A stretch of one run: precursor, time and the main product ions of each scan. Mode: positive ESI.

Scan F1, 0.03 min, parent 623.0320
Ion m/z|Int.
289.942|13
290.926|12
290.958|8
329.956|10
331.955|11
349.964|9
353.962|10
371.963|9
393.971|19
415.973|11
455.986|18
475.993|28
477.988|27
478.990|9
540.006|70
541.005|9
558.017|51
623.033|100

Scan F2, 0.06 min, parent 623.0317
Ion m/z|Int.
292.926|9
311.953|7
331.949|15
373.963|9
393.971|21
411.986|9
413.976|16
415.972|11
416.958|8
455.986|17
457.983|12
475.993|20
477.989|35
478.993|7
540.005|100
541.004|9
558.016|46
623.033|80

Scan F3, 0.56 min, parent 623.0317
Ion m/z|Int.
191.962|8
269.939|9
291.944|8
351.958|10
393.971|19
411.974|8
413.981|16
415.975|11
416.971|8
455.986|19
457.986|9
475.995|23
477.992|24
478.984|8
540.005|90
541.011|18
558.018|31
623.032|100

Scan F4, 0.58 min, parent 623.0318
Ion m/z|Int.
125.989|6
274.930|6
289.944|7
329.955|5
331.951|7
351.965|8
353.958|5
391.972|7
393.971|10
415.968|7
455.992|20
457.980|9
475.993|19
477.991|26
540.007|60
541.013|9
558.019|26
623.032|100

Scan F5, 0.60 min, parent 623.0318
Ion m/z|Int.
125.992|13
269.938|19
331.953|19
351.960|12
391.973|10
393.971|29
395.968|9
413.978|14
415.972|24
416.966|12
455.982|23
457.980|12
475.991|31
477.991|23
540.006|97
541.013|20
558.018|38
623.032|100

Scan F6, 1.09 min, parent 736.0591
Ion m/z|Int.
115.037|11
117.073|15
149.010|11
240.944|13
356.434|11
386.250|11
405.258|8
450.941|10
523.764|10
537.930|9
550.814|8
561.757|11
607.731|8
626.859|9
644.011|100
644.097|10
645.019|16
651.408|8

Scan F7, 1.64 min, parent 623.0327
Ion m/z|Int.
125.989|12
267.949|11
292.922|12
331.959|10
351.966|13
373.957|9
393.969|11
394.975|9
413.979|11
415.976|18
455.994|27
475.993|29
477.991|38
478.986|13
540.007|100
541.006|12
558.018|27
623.034|97

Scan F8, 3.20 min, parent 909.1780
Ion m/z|Int.
279.091|21
280.098|10
301.072|40
465.090|11
595.122|27
596.111|10
613.133|100
614.132|29
615.130|28
616.128|13
617.119|12
618.148|12
623.119|11
631.091|28
631.142|48
632.145|13
633.068|16
653.117|13

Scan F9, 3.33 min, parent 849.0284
Ion m/z|Int.
156.012|43
271.035|19
271.083|17
273.036|11
293.015|62
308.988|100
309.992|16
310.982|18
314.993|19
344.996|12
363.004|16
447.301|18
566.034|14
579.001|20
580.011|11
597.010|16
720.937|14
808.000|17

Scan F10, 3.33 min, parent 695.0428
Ion m/z|Int.
155.136|7
156.010|30
271.032|100
272.034|18
273.027|18
274.024|6
276.035|6
416.301|6
421.137|6
425.027|6
579.003|48
580.003|10
580.996|6
594.972|7
597.012|56
598.013|17
599.016|10
599.127|6

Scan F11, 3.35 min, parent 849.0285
Ion m/z|Int.
156.009|22
241.107|11
271.041|12
293.009|27
294.004|12
295.002|13
308.989|100
311.981|12
315.003|24
515.901|12
580.014|11
597.015|17
599.974|12
635.815|13
677.897|12
734.898|11
806.064|12
808.004|20

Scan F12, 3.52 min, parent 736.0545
Ion m/z|Int.
115.037|26
135.039|11
356.212|15
365.809|9
399.090|10
417.868|15
465.017|12
496.898|10
505.858|9
548.842|9
568.016|8
622.059|13
624.665|12
644.015|100
645.007|14
646.019|10
660.985|9
665.597|10

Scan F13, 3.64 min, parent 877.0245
Ion m/z|Int.
153.893|3
156.009|6
285.026|6
286.036|3
292.088|3
307.002|100
308.004|11
309.000|47
310.005|8
311.996|3
325.013|9
327.010|3
439.165|3
591.006|3
609.003|4
610.048|3
611.010|6
833.013|3

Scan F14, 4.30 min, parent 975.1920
Ion m/z|Int.
311.085|5
333.062|10
334.064|2
353.744|2
355.044|100
356.048|18
357.042|7
659.101|8
660.096|3
661.100|4
662.106|2
663.092|3
664.099|2
665.116|6
681.071|3
682.083|2
695.078|3

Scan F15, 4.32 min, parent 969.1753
Ion m/z|Int.
311.081|16
312.095|10
313.074|10
333.062|39
334.062|13
344.138|12
355.044|61
355.101|13
514.569|15
565.073|11
593.094|10
659.101|100
660.108|30
661.087|11
661.120|24
684.558|12
791.053|11
844.903|10

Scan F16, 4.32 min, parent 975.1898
Ion m/z|Int.
311.081|4
333.065|14
334.065|2
355.045|100
356.047|19
357.043|5
358.047|3
373.046|4
659.109|3
662.098|3
665.115|5
665.163|3
666.118|2
682.098|3

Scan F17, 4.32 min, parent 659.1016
Ion m/z|Int.
130.999|19
156.073|19
203.020|14
312.093|22
333.070|17
347.072|14
349.037|100
350.046|33
352.415|14
355.047|16
366.118|14
385.055|17
385.102|17
441.088|14
450.084|17
513.001|18
530.958|16
618.985|17

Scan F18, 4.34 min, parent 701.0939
Ion m/z|Int.
145.048|6
311.009|6
333.065|58
334.063|9
335.063|11
355.044|100
355.091|6
356.048|23
357.048|9
385.051|7
386.056|5
444.958|5
569.036|6
659.100|15
660.083|5
662.102|5
681.077|6
683.078|6

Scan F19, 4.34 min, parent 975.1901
Ion m/z|Int.
131.866|5
311.093|5
333.060|35
334.066|6
334.250|5
349.047|5
355.045|100
356.043|11
356.074|5
357.041|7
466.935|4
602.830|6
627.003|5
665.117|6
687.110|4
799.428|5
841.486|5
888.943|4

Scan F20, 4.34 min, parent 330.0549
Ion m/z|Int.
83.873|56
135.088|88
161.130|59
173.056|85
177.044|77
185.961|89
187.044|73
194.959|67
202.109|53
220.023|58
237.068|67
245.102|50
255.038|64
273.031|71
277.997|100
289.035|56
311.084|80
313.081|64

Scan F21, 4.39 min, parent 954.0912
Ion m/z|Int.
187.004|9
190.113|10
209.979|10
298.235|11
312.087|9
322.043|9
333.063|100
334.063|14
335.051|8
564.919|7
565.149|8
604.814|9
643.128|10
653.250|8
668.967|10
728.944|10
769.807|8
790.428|7

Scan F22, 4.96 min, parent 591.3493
Ion m/z|Int.
90.088|3
103.014|3
105.067|2
117.067|5
129.068|2
130.075|2
146.009|2
155.086|2
175.000|2
189.007|3
191.083|5
218.110|2
233.132|27
264.894|2
278.190|100
279.193|33
379.060|3
521.256|2

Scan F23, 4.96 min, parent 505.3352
Ion m/z|Int.
111.042|8
131.000|6
158.915|7
185.079|8
190.955|7
211.202|7
233.140|13
257.084|7
264.920|7
272.896|9
278.183|13
279.196|8
292.822|6
302.839|7
321.205|6
324.015|6
387.959|7
505.336|100

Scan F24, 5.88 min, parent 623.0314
Ion m/z|Int.
248.976|18
268.095|38
270.001|16
289.939|20
291.940|19
313.133|28
314.140|25
336.122|20
351.965|30
415.973|19
455.989|33
475.989|36
477.986|58
540.005|100
540.073|24
541.018|16
558.013|41
623.032|77

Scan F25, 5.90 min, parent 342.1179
Ion m/z|Int.
109.067|5
158.091|6
165.121|6
257.100|6
258.040|5
268.096|100
269.101|26
276.094|6
279.782|5
305.703|6
314.082|6
316.083|7
319.088|10
328.098|15
330.034|8
333.110|9
334.096|6
340.121|6

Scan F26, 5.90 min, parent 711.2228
Ion m/z|Int.
240.798|3
268.100|4
314.140|6
336.120|39
337.124|17
338.121|5
398.092|100
398.152|5
398.221|4
399.093|19
400.096|6
416.102|90
417.105|25
418.107|6
419.981|4
425.985|5
439.113|5
711.217|3

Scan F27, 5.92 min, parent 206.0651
Ion m/z|Int.
78.950|19
111.082|19
123.087|15
177.158|19
180.870|19
183.102|15
184.111|100
185.116|24
190.052|17
196.113|12
204.113|17

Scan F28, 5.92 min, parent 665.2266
Ion m/z|Int.
268.097|4
273.202|4
336.122|17
337.118|5
352.094|100
353.098|14
354.101|6
355.096|5
373.112|6
390.100|4
390.925|4
391.109|4
429.159|5
530.945|4
559.991|4
593.181|4
637.359|4
638.218|5

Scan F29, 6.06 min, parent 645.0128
Ion m/z|Int.
224.998|15
302.203|8
314.143|13
334.113|8
336.120|100
336.193|14
337.123|8
409.205|11
427.097|10
436.163|9
439.665|11
449.313|8
481.148|10
483.138|10
524.965|10
541.439|14
564.997|10
565.111|8

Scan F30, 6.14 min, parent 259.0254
Ion m/z|Int.
82.978|41
112.121|69
130.998|100
140.923|55
147.065|89
149.010|64
162.060|54
166.977|80
175.063|83
184.990|58
186.055|49
190.085|70
198.987|35
245.146|34

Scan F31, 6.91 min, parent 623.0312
Ion m/z|Int.
269.939|10
287.942|13
289.944|12
331.951|17
351.956|11
395.972|10
413.973|15
415.971|12
435.984|14
455.993|12
457.979|16
475.993|26
477.990|34
540.007|78
541.015|12
558.015|23
559.024|10
623.034|100

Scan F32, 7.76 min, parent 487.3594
Ion m/z|Int.
164.937|10
173.022|8
188.065|7
197.781|8
241.128|6
242.037|10
242.145|6
270.968|9
285.027|7
301.139|9
315.255|7
321.230|9
338.804|6
360.121|6
465.137|7
478.322|6
480.241|7
487.360|100

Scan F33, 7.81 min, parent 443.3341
Ion m/z|Int.
159.113|11
164.922|7
211.977|6
219.027|4
228.976|7
253.289|8
276.005|7
298.177|6
308.204|8
335.214|7
378.808|7
385.172|4
399.242|7
437.659|8
443.335|100

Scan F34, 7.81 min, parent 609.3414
Ion m/z|Int.
85.031|9
87.037|8
184.074|6
218.921|6
226.094|7
239.240|6
264.179|6
285.011|8
287.085|6
319.221|7
331.118|6
449.360|7
464.084|7
469.288|6
517.265|9
576.166|9
605.728|10
609.343|100

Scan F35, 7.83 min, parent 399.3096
Ion m/z|Int.
164.930|7
184.071|11
196.921|7
202.975|9
203.109|8
243.053|9
264.273|7
265.289|7
300.837|5
304.790|9
317.249|9
333.244|11
341.199|9
343.224|12
344.216|6
380.734|11
384.385|7
399.308|100

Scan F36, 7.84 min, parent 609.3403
Ion m/z|Int.
104.105|10
145.100|11
164.920|11
184.072|12
188.232|13
280.838|12
290.982|9
301.137|11
323.261|9
323.733|10
343.055|10
394.079|9
413.261|10
421.811|12
426.298|14
441.306|9
607.316|14
609.340|100

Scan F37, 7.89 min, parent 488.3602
Ion m/z|Int.
198.072|47
203.142|97
221.204|49
240.142|60
256.813|74
264.270|71
264.949|100
272.834|47
276.130|51
331.863|51
345.057|62
371.159|54
419.177|51
419.238|54
427.361|61
431.988|81
432.298|69
463.741|72

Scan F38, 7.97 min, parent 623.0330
Ion m/z|Int.
186.963|10
264.264|10
289.943|10
311.941|10
331.954|14
373.970|10
393.975|16
413.980|26
416.984|10
455.985|19
475.990|23
477.987|32
540.007|47
542.009|10
558.021|21
559.010|12
602.031|10
623.030|100

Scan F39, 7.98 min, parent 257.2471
Ion m/z|Int.
102.944|13
118.064|10
127.032|10
129.034|10
130.073|16
132.080|13
146.058|52
147.066|18
159.078|12
162.052|20
169.073|15
174.052|11
175.060|100
186.057|16
188.071|11
192.982|10
200.075|14
202.084|13

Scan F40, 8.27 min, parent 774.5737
Ion m/z|Int.
102.096|13
164.007|19
184.073|100
264.259|13
352.008|14
355.305|11
404.142|12
421.292|11
481.702|12
510.366|12
563.506|13
592.574|18
603.568|11
633.577|15
635.609|13
675.638|12
758.569|12
759.583|13

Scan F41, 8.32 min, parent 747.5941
Ion m/z|Int.
184.072|100
185.080|16
186.083|12
195.009|16
215.129|13
267.273|11
275.051|14
284.842|15
339.291|18
417.197|13
536.026|13
603.532|18
604.544|12
605.553|45
648.606|12
649.611|13
677.481|15
747.592|13

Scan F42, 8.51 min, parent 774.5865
Ion m/z|Int.
46.063|15
82.952|18
83.085|15
108.085|19
120.970|16
184.073|100
185.077|30
197.119|13
262.042|13
293.278|15
341.301|15
392.286|22
574.548|21
576.572|14
601.521|17
633.585|42
661.613|24
774.577|32

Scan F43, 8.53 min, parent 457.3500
Ion m/z|Int.
185.950|7
188.183|12
195.095|11
195.139|13
202.084|10
211.087|12
216.973|12
234.154|7
240.025|8
252.092|6
255.194|11
273.169|12
283.014|7
331.244|8
454.329|12
455.329|6
457.350|100

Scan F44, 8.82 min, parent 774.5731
Ion m/z|Int.
60.918|8
86.909|7
124.114|7
127.107|8
139.131|7
146.981|7
151.151|9
184.072|100
184.889|6
219.176|14
263.237|9
383.769|7
629.556|7
634.702|6
660.250|8
661.607|7
675.613|7
774.583|17

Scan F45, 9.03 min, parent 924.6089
Ion m/z|Int.
162.077|9
250.013|7
260.165|29
285.111|5
306.023|5
307.040|5
337.270|7
375.011|5
589.521|15
590.527|17
591.533|11
592.535|7
665.003|6
697.071|5
839.642|6
922.009|100
922.160|12
923.019|27

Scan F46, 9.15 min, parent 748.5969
Ion m/z|Int.
135.118|7
184.073|100
184.119|7
233.182|8
247.245|8
267.267|6
306.273|7
307.332|9
311.314|8
341.303|7
463.227|9
578.525|7
603.536|34
603.586|7
604.541|15
605.549|14
605.596|7
606.547|11

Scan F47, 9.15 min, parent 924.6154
Ion m/z|Int.
162.073|12
173.965|7
184.079|8
244.900|10
260.127|9
260.164|40
261.167|11
282.950|9
307.991|9
337.274|8
589.523|19
590.520|12
591.524|19
591.558|10
592.538|19
756.563|8
922.010|100
923.008|40

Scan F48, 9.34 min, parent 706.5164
Ion m/z|Int.
101.092|14
117.088|55
117.107|16
175.133|40
184.072|100
224.173|12
233.172|31
247.207|13
362.244|13
381.292|14
408.308|12
506.697|13
563.503|42
564.502|22
565.544|14
605.547|19
663.450|20
664.471|16

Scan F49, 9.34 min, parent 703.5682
Ion m/z|Int.
89.059|10
123.114|8
175.132|8
183.109|11
184.072|100
216.931|10
223.202|8
233.175|7
234.227|7
267.273|8
273.168|8
294.297|8
312.047|9
533.539|8
563.494|12
565.518|8
566.505|8
588.392|7

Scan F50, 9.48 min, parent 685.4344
Ion m/z|Int.
96.087|11
115.072|14
121.103|12
133.085|10
176.137|11
182.953|10
225.219|9
271.126|9
331.226|11
333.244|12
385.976|10
414.951|9
511.372|10
525.854|9
567.997|11
609.400|11
611.898|9
685.435|100

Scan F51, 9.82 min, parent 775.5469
Ion m/z|Int.
117.088|100
157.101|24
164.899|25
175.132|63
184.072|61
215.146|32
233.173|56
244.166|35
262.200|26
291.209|46
339.310|21
349.256|32
363.244|21
400.251|24
407.299|39
443.157|21
621.415|35
773.577|41

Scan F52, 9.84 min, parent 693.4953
Ion m/z|Int.
87.042|28
95.088|11
135.079|13
181.087|12
186.124|16
200.121|32
203.126|36
229.144|15
261.167|17
319.218|13
320.220|13
435.305|13
475.291|17
550.484|11
551.502|100
552.513|24
647.390|14
690.666|13

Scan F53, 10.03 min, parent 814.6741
Ion m/z|Int.
177.109|8
184.072|100
186.080|7
186.126|7
193.159|7
202.129|8
237.147|7
252.271|13
264.271|19
265.271|11
282.280|10
522.467|8
616.603|15
617.613|9
634.609|8
635.602|10
643.542|10
724.633|7

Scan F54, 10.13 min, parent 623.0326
Ion m/z|Int.
123.995|16
264.267|47
265.270|14
290.934|23
331.957|18
373.966|16
393.969|26
413.979|30
415.972|28
416.009|14
455.983|35
475.997|45
477.989|53
479.004|14
540.006|81
541.006|20
558.019|31
623.032|100

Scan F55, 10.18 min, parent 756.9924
Ion m/z|Int.
87.041|38
115.074|17
145.083|22
184.074|100
186.156|15
195.156|14
200.119|19
203.126|59
229.139|41
258.164|43
316.202|17
319.209|24
617.511|22
661.614|16
754.515|14
754.565|17
755.033|17
756.992|63

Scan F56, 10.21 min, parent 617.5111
Ion m/z|Int.
115.074|44
200.062|42
206.970|41
212.240|48
264.277|51
313.267|42
340.793|45
342.844|41
351.962|61
365.987|42
395.014|42
415.987|100
455.981|46
457.979|46
477.989|67
540.005|56
565.530|40
615.578|46

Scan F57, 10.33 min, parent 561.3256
Ion m/z|Int.
66.044|7
90.975|7
173.082|9
182.115|7
281.194|9
281.298|13
282.278|100
282.338|10
283.124|9
299.304|28
309.325|20
310.311|86
327.340|23
427.265|8
515.314|13
559.380|13
559.521|19
561.322|31

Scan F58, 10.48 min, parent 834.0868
Ion m/z|Int.
117.090|25
175.131|100
178.148|13
186.119|13
189.105|14
215.138|13
233.179|22
234.188|13
291.213|14
292.210|16
295.161|17
367.265|14
388.237|12
389.265|14
466.334|12
603.404|13
737.497|18
813.666|15

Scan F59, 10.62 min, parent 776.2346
Ion m/z|Int.
184.074|30
223.062|42
267.003|22
267.990|23
281.044|21
297.082|21
299.063|41
300.062|27
355.070|100
356.068|29
357.070|23
359.030|53
361.030|22
371.100|31
372.101|23
373.105|25
429.091|36
445.123|21

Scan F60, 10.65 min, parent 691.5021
Ion m/z|Int.
85.948|23
87.039|32
137.105|22
157.120|25
159.135|32
237.141|16
239.241|23
393.242|18
404.170|18
537.238|18
549.491|100
550.486|68
551.495|46
622.540|21
674.639|19
687.483|19
689.442|59
689.661|27

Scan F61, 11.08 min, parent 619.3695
Ion m/z|Int.
182.889|18
252.268|18
264.267|66
267.940|18
284.977|21
324.323|20
393.981|27
415.973|22
475.991|19
477.999|27
478.040|18
493.046|22
540.004|59
541.012|23
558.010|30
573.371|18
617.500|19
619.369|100

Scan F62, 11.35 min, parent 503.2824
Ion m/z|Int.
107.967|14
114.998|12
222.969|12
259.239|10
286.129|11
366.334|12
399.285|15
400.227|11
411.278|11
449.194|11
458.284|14
458.315|11
489.226|11
501.336|23
501.374|11
501.485|25
501.526|11
503.283|100

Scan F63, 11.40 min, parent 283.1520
Ion m/z|Int.
49.927|14
118.071|12
130.066|14
132.041|12
135.097|12
146.060|27
157.101|15
162.050|12
174.054|13
174.099|14
175.062|40
186.055|100
188.068|14
188.101|17
199.067|14
200.070|25
202.081|15
226.097|11

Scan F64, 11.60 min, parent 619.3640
Ion m/z|Int.
49.030|23
189.127|24
264.264|25
289.028|23
311.928|26
328.031|29
338.987|22
415.970|52
455.984|55
475.179|27
477.991|45
540.000|100
541.019|25
558.027|44
572.088|23
573.357|27
594.919|26
619.367|92

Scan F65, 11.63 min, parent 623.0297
Ion m/z|Int.
76.917|29
158.967|25
173.103|27
237.144|27
264.269|67
333.955|25
371.971|27
373.145|25
393.988|28
477.990|33
488.052|31
540.008|100
558.005|67
573.367|25
619.343|27
619.379|49
620.367|69
623.031|78

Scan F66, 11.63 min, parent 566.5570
Ion m/z|Int.
107.083|13
110.092|16
158.962|14
162.995|14
253.269|16
264.268|100
265.268|46
281.296|23
282.279|81
283.276|15
299.303|45
309.341|21
310.031|14
310.310|56
311.315|24
327.338|16
564.517|22
564.598|14

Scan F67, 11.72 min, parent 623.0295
Ion m/z|Int.
87.041|27
124.088|45
155.106|29
281.163|36
284.292|36
290.926|28
331.960|27
398.990|28
437.204|26
455.374|26
475.992|26
540.007|100
569.338|27
619.391|26
620.386|43
621.373|95
621.421|27
623.027|61

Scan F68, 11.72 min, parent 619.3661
Ion m/z|Int.
125.988|29
131.954|28
190.894|33
205.119|26
216.995|27
243.970|29
264.272|51
353.968|25
395.002|27
399.225|28
455.991|33
461.563|33
477.981|48
540.006|57
558.001|30
563.358|29
616.578|29
619.369|100

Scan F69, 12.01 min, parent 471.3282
Ion m/z|Int.
125.093|18
158.960|14
170.057|13
201.164|10
215.108|14
240.228|9
240.974|14
318.780|11
353.748|11
356.329|11
368.220|15
371.171|12
413.115|13
425.279|12
443.123|13
460.224|11
469.313|9
471.329|100

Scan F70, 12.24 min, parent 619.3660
Ion m/z|Int.
47.971|31
258.991|30
264.280|33
289.955|38
313.286|38
343.339|34
349.971|31
351.964|68
393.964|32
394.968|32
455.996|69
477.978|60
527.392|32
540.007|67
558.017|36
575.418|32
617.446|69
619.370|100

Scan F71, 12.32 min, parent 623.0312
Ion m/z|Int.
119.084|32
125.991|34
235.046|37
265.943|30
347.977|27
354.930|30
393.968|42
415.968|33
451.490|29
540.000|80
541.006|39
558.010|29
581.455|32
619.359|80
620.454|31
621.039|27
621.435|45
623.034|100

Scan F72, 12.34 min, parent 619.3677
Ion m/z|Int.
208.964|31
272.939|34
311.301|39
330.196|40
413.972|44
415.979|46
475.998|55
477.999|100
494.001|40
540.009|42
558.012|61
565.372|35
567.610|32
572.451|38
573.344|50
581.504|43
594.906|32
619.366|63

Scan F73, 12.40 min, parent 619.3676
Ion m/z|Int.
154.972|18
262.853|21
291.002|14
297.141|20
331.948|19
353.307|18
393.968|18
413.972|19
433.977|16
477.994|19
516.315|16
527.348|14
531.310|15
538.233|15
558.016|23
579.592|24
616.568|33
619.364|100

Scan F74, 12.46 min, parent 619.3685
Ion m/z|Int.
141.002|21
200.058|24
247.934|25
248.980|25
311.329|26
338.897|23
351.964|20
353.962|20
354.954|29
393.976|27
475.996|35
540.001|63
562.332|21
567.336|19
573.362|25
574.369|24
599.566|24
619.369|100

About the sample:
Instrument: maXis
Preparation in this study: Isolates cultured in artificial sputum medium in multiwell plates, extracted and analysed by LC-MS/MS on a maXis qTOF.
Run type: pooled QC
Study: CF Strains ASM Media
MassIVE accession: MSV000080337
